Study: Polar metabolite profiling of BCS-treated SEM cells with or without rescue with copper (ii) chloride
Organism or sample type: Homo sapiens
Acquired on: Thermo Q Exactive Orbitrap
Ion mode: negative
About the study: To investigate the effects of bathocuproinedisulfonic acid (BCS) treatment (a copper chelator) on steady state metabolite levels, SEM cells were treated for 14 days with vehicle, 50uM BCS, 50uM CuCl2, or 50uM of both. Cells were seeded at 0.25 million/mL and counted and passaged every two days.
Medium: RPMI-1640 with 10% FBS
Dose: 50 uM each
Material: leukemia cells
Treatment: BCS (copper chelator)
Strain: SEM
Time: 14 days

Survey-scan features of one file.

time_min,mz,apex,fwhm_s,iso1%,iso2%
12.38,321.047,9.7e5,11,17,-
12.38,604.071,5.1e5,9,20,10
12.38,98.490,2.8e5,15,-,-
12.38,277.057,2.8e5,10,5,-
12.38,286.920,2.8e5,33,-,-
12.38,163.062,1.4e5,88,-,-
12.38,200.174,1.2e5,8,-,-
12.38,141.092,1.1e5,67,-,-
12.38,170.028,1.1e5,59,-,-
12.40,197.994,1.8e6,12,-,-
12.40,338.989,1.1e6,17,8,-
12.40,138.986,5.3e5,15,-,-
12.40,154.004,3.7e5,17,-,-
12.40,157.014,3.0e5,11,-,-
12.40,365.037,2.3e5,12,-,-
12.40,107.991,2.0e5,15,-,-
12.40,301.531,1.2e5,8,-,-
12.40,150.002,1.1e5,64,-,-
12.40,285.025,1.0e5,8,-,-
12.43,197.996,1.8e6,15,9,-
12.43,110.991,1.4e6,15,8,-
12.43,122.991,1.3e6,15,13,-
12.43,213.982,1.2e6,18,-,-
12.43,175.025,8.9e5,12,-,-
12.43,197.974,7.5e5,11,-,-
12.43,199.345,2.9e5,9,-,-
12.43,440.945,2.3e5,11,9,-
12.43,153.945,2.1e5,12,-,-
12.43,360.971,1.9e5,15,-,-
12.43,167.989,1.8e5,15,-,-
12.43,253.035,1.2e5,14,-,-
12.43,297.026,1.2e5,20,-,-
12.43,317.946,1.1e5,15,-,-
12.43,168.082,1.1e5,9,-,-
12.43,377.037,1.0e5,25,10,-
12.45,458.903,1.7e6,28,16,45
12.45,198.986,1.4e6,17,-,-
12.45,151.994,1.1e6,12,-,-
12.45,418.963,6.7e5,9,25,10
12.45,135.986,4.1e5,15,-,-
12.45,139.994,3.4e5,15,-,-
12.45,196.641,3.1e5,14,-,-
12.45,235.943,2.9e5,11,-,-
12.45,239.020,2.8e5,11,-,-
12.45,259.961,2.8e5,17,-,-
12.45,169.014,1.6e5,15,-,-
12.45,125.007,1.6e5,14,-,-
12.45,462.897,1.5e5,5,8,-
12.45,210.973,1.5e5,29,-,-
12.45,149.010,1.4e5,120,-,-
12.45,247.046,1.2e5,5,-,-
12.45,135.045,1.1e5,262,-,-
12.45,201.981,1.0e5,12,-,-
12.48,219.969,1.1e6,18,-,-
12.48,108.004,9.1e5,12,-,-
12.48,197.914,9.1e5,9,-,-
12.48,226.018,4.3e5,15,-,-
12.48,168.984,4.0e5,15,-,-
12.48,212.003,3.8e5,23,-,-
12.48,124.994,3.2e5,14,-,-
12.48,153.947,2.0e5,8,-,-
12.48,253.944,1.9e5,7,-,-
12.48,297.912,1.7e5,8,-,-
12.48,198.017,1.4e5,6,-,-
12.48,275.935,1.3e5,9,-,-
12.48,271.009,1.1e5,6,-,-
12.48,180.990,1.0e5,17,-,-
12.48,397.063,1.0e5,8,-,-
12.50,169.992,1.1e6,24,-,-
12.50,136.994,6.2e5,18,-,-
12.50,154.003,3.7e5,6,-,-
12.50,108.992,3.2e5,14,-,-
12.50,481.977,2.5e5,15,-,-
12.50,185.082,2.4e5,581,-,-
12.50,502.878,1.8e5,6,-,-
12.50,159.066,1.2e5,350,-,-
12.50,221.155,1.2e5,5,-,-
12.50,154.966,1.1e5,9,-,-
12.50,249.025,1.0e5,20,-,-
12.53,227.020,3.6e5,12,-,-
12.53,153.991,3.2e5,9,-,-
12.53,215.020,2.4e5,14,-,-
12.53,369.000,2.1e5,19,-,-
12.53,349.042,1.6e5,23,-,-
12.53,200.994,1.6e5,15,-,-
12.53,185.003,1.2e5,6,-,-
12.53,417.068,1.1e5,17,-,-
12.53,144.111,1.1e5,353,-,-
12.53,155.072,1.1e5,354,-,-
12.55,198.001,5.1e5,6,-,-
12.55,187.098,1.3e5,359,-,-
12.55,105.019,1.3e5,148,-,-
12.55,263.041,1.2e5,9,-,-
12.55,139.023,1.1e5,66,-,-
12.58,201.113,1.8e5,333,-,-
12.58,141.092,1.1e5,357,-,-
12.60,381.049,2.0e5,12,13,-
12.60,319.031,1.6e5,12,-,-
12.60,402.047,1.4e5,11,-,-
12.60,261.073,2.5e5,9,-,-
